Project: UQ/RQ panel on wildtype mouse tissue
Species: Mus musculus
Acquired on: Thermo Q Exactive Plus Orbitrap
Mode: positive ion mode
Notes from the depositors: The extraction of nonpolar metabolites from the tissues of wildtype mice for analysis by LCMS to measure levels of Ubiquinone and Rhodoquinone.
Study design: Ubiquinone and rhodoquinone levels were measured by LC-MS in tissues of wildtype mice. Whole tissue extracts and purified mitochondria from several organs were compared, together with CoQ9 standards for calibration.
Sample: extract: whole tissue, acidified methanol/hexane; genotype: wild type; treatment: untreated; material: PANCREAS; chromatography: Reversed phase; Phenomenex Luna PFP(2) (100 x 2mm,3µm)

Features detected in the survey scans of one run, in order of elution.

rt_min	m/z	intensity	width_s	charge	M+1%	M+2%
2.95	815.681	2.9e4	3	-	-	-
2.95	902.572	1.4e4	2	-	-	-
2.96	732.580	1.6e4	12	-	-	-
2.96	780.589	1.9e4	15	-	-	-
2.96	846.620	1.4e4	2	-	-	-
2.97	776.556	2.1e4	15	-	-	-
2.97	842.573	1.8e4	25	-	-	-
2.98	925.514	1.8e4	49	-	-	-
2.99	843.686	1.7e4	2	-	-	-
3.00	878.568	1.5e4	9	-	-	-
3.04	861.531	1.5e4	65	-	-	-
3.07	768.558	1.7e4	4	-	-	-
3.08	776.547	1.7e4	4	-	-	-
3.09	808.597	1.6e4	12	-	-	-
3.10	785.612	2.8e4	25	-	-	-
3.11	834.520	1.7e4	8	-	-	-
3.12	732.572	1.4e4	9	-	-	-
3.14	885.549	1.8e4	61	-	-	-
3.15	815.671	2.9e4	7	-	-	-
3.18	814.547	2.5e4	13	-	-	-
3.19	668.465	1.7e4	14	-	-	-
3.21	776.565	1.8e4	9	-	-	-
3.25	834.533	1.6e4	6	-	-	-
3.26	815.683	2.6e4	5	-	-	-
3.27	872.557	1.4e4	7	-	-	-
3.29	815.697	2.7e4	9	-	-	-
3.32	877.563	1.5e4	36	-	-	-
3.33	732.582	1.6e4	10	-	-	-
3.33	778.551	1.4e4	12	1	40	-
3.36	814.547	2.3e4	10	-	-	-
3.37	875.496	1.7e4	37	-	-	-
3.38	843.666	1.4e4	11	-	-	-
3.39	736.597	3.2e4	2	-	-	-
3.41	872.573	1.8e4	10	-	-	-
3.44	780.587	1.8e4	7	-	-	-
3.47	737.482	2.0e4	15	-	-	-
3.47	765.612	1.6e4	50	-	-	-
3.49	872.561	1.8e4	6	-	-	-
3.57	780.596	1.8e4	8	-	-	-
3.58	834.532	1.7e4	7	-	-	-
3.60	875.505	1.5e4	8	-	-	-
3.65	756.573	2.2e4	7	-	-	-
3.65	872.559	1.8e4	18	-	-	-
3.65	881.503	1.7e4	20	-	-	-
3.70	702.553	1.9e4	31	-	-	-
3.70	843.686	1.6e4	6	-	-	-
3.76	910.547	1.8e4	18	-	-	-
3.79	722.560	3.2e4	7	-	-	-
3.79	880.498	2.1e4	64	-	-	-
3.79	902.595	1.9e4	51	-	-	-
3.81	842.571	2.0e4	27	-	-	-
3.84	776.548	2.2e4	15	-	-	-
3.85	756.570	2.8e4	5	-	-	-
3.86	875.508	1.6e4	10	-	-	-
3.88	737.480	2.4e4	15	-	-	-
3.89	694.480	3.2e4	26	-	-	-
3.89	732.573	2.7e4	7	-	-	-
3.89	902.572	2.6e4	11	-	-	-
3.89	820.590	2.1e4	10	-	-	-
3.89	850.558	1.5e4	24	-	-	-
3.89	633.583	1.4e4	24	-	-	-
3.90	877.561	2.0e4	36	-	-	-
3.90	900.556	2.0e4	3	-	-	-
3.90	743.544	1.6e4	10	-	-	-
3.91	880.509	1.8e4	7	-	-	-
3.91	845.612	1.6e4	15	-	-	-
3.91	713.493	1.4e4	4	-	-	-
3.92	745.593	1.6e4	9	-	-	-
3.93	876.560	3.1e4	113	-	-	-
3.93	852.554	1.7e4	7	-	-	-
3.93	743.551	1.6e4	6	-	-	-
3.95	885.551	2.5e4	17	1	59	-
3.95	682.562	1.5e4	3	-	-	-
3.95	883.528	1.5e4	7	-	-	-
3.95	875.522	1.5e4	4	-	-	-
3.96	623.502	3.4e4	15	-	-	-
3.96	860.532	2.7e4	7	-	-	-
3.97	803.640	3.0e4	14	-	-	-
3.97	864.639	2.6e4	7	-	-	-
3.97	695.485	1.9e4	26	-	-	-
3.97	798.654	1.9e4	4	-	-	-
3.97	890.600	1.6e4	12	-	-	-
3.97	881.513	1.5e4	36	-	-	-
3.97	733.578	1.4e4	15	-	-	-
3.98	819.595	4.1e4	40	-	-	-
3.98	702.559	3.9e4	8	-	-	-
3.98	820.613	2.0e4	3	-	-	-
3.98	601.514	1.8e4	15	-	-	-
3.99	826.571	3.9e4	12	1	57	-
3.99	890.622	1.7e4	4	-	-	-
3.99	648.472	1.6e4	4	-	-	-
3.99	928.590	1.4e4	7	-	-	-
4.00	954.795	3.2e4	11	-	-	-
4.00	692.525	2.8e4	24	-	-	-
4.00	800.641	2.7e4	5	-	-	-
4.00	789.923	1.8e4	9	-	-	-
4.00	903.570	1.5e4	22	-	-	-
4.00	690.506	1.4e4	7	-	-	-
4.01	718.568	3.8e4	11	-	-	-
4.01	844.618	2.9e4	5	-	-	-
4.01	832.590	2.6e4	10	-	-	-
4.01	809.611	2.6e4	4	-	-	-
4.01	846.621	2.0e4	22	-	-	-
4.02	728.567	3.2e4	10	-	-	-
4.02	864.668	2.2e4	4	-	-	-
4.02	685.395	2.1e4	5	-	-	-
4.02	703.562	2.0e4	9	-	-	-
4.02	884.539	1.8e4	10	-	-	-
4.02	854.588	1.7e4	22	-	-	-
4.02	726.508	1.7e4	9	-	-	-
4.03	902.757	3.9e4	10	1	59	-
4.03	750.519	3.6e4	6	-	-	-
4.03	866.679	3.4e4	10	-	-	-
4.03	872.709	2.0e4	10	-	-	-
4.03	886.762	1.5e4	11	-	-	-
4.04	742.544	3.9e4	24	1	52	-
4.04	900.746	2.5e4	12	-	-	-
4.04	955.793	2.1e4	12	-	-	-
4.04	753.533	1.8e4	8	-	-	-
4.04	724.515	1.7e4	17	-	-	-
4.04	862.625	1.6e4	4	-	-	-
4.04	828.665	1.6e4	6	-	-	-
4.04	745.582	1.5e4	7	-	-	-
4.04	820.604	1.5e4	4	-	-	-
4.05	725.517	1.9e4	7	-	-	-
4.06	732.580	3.4e4	10	-	-	-
4.06	626.526	2.2e4	4	-	-	-
4.06	729.560	2.0e4	15	-	-	-
4.06	645.383	1.5e4	13	-	-	-
4.06	687.538	1.5e4	6	-	-	-
4.06	710.507	1.5e4	7	-	-	-
4.08	647.509	4.1e4	9	-	-	-
4.08	693.537	3.6e4	10	-	-	-
4.08	878.500	3.4e4	12	-	-	-
4.08	938.460	1.5e4	10	-	-	-
4.09	820.491	2.5e4	6	-	-	-
4.09	707.539	2.3e4	2	-	-	-
4.09	730.430	1.9e4	2	-	-	-
4.09	833.443	1.5e4	4	-	-	-
4.10	649.504	2.3e4	6	-	-	-
4.10	821.520	1.6e4	4	-	-	-
4.11	660.494	2.7e4	7	-	-	-
4.11	661.499	2.7e4	4	-	-	-
4.11	728.583	2.5e4	2	-	-	-
4.11	606.972	2.4e4	4	2	74	-
4.11	835.601	2.4e4	4	-	-	-
4.11	773.594	1.6e4	4	-	-	-
4.12	660.486	2.6e4	14	-	-	-
4.13	693.522	4.1e4	4	-	-	-
4.13	717.555	3.2e4	9	-	-	-
4.13	723.049	2.7e4	7	-	-	-
4.13	638.658	2.0e4	11	1	39	-
4.13	874.640	1.7e4	10	-	-	-
4.13	795.443	1.6e4	5	-	-	-
4.13	676.429	1.6e4	4	-	-	-
4.13	617.459	1.5e4	6	-	-	-
4.13	839.119	1.5e4	3	-	-	-
4.14	798.540	2.1e4	17	-	-	-
4.15	629.514	2.9e4	15	-	-	-
4.15	925.672	1.5e4	4	-	-	-
4.15	848.641	1.4e4	4	-	-	-
4.16	689.527	2.9e4	14	-	-	-
4.16	832.645	2.9e4	4	1	56	-
4.16	731.567	2.4e4	4	-	-	-
4.16	745.581	2.3e4	11	-	-	-
4.16	876.670	1.8e4	8	-	-	-
4.16	671.486	1.7e4	12	-	-	-
4.16	819.610	1.6e4	9	-	-	-
4.16	679.008	1.5e4	9	-	-	-
4.17	606.469	4.0e4	12	2	65	-
4.17	665.010	3.3e4	11	-	-	-
4.17	684.568	2.9e4	9	1	46	-
4.17	659.506	2.7e4	13	-	-	-
4.17	610.501	2.5e4	6	-	-	-
4.18	606.476	3.6e4	7	2	73	-
4.18	640.552	2.9e4	8	-	-	-
4.19	774.437	3.6e4	5	-	-	-
4.19	694.025	3.4e4	13	-	-	-
4.19	723.040	3.3e4	4	-	-	-
4.19	635.989	3.1e4	12	-	-	-
4.19	832.635	2.9e4	15	1	55	-
4.19	670.517	2.9e4	10	-	-	-
4.19	781.089	2.5e4	16	-	-	-
4.19	839.125	2.0e4	8	-	-	-
4.19	770.615	1.9e4	7	-	-	-
4.19	655.496	1.8e4	15	-	-	-
4.19	972.716	1.6e4	7	-	-	-
4.19	799.561	1.4e4	5	-	-	-
4.19	868.142	1.4e4	6	-	-	-
4.20	809.602	3.9e4	22	2	55	-
4.20	616.466	3.5e4	21	-	-	-
4.20	643.526	3.4e4	18	-	-	-
4.20	758.597	3.0e4	6	-	-	-
4.20	823.617	2.9e4	13	-	-	-
4.20	776.586	2.7e4	14	-	-	-
4.20	775.582	2.4e4	5	-	-	-
4.20	970.720	2.4e4	10	-	-	-
4.20	704.518	2.0e4	19	-	-	-
4.20	860.657	2.0e4	2	-	-	-
4.20	666.564	1.9e4	6	-	-	-
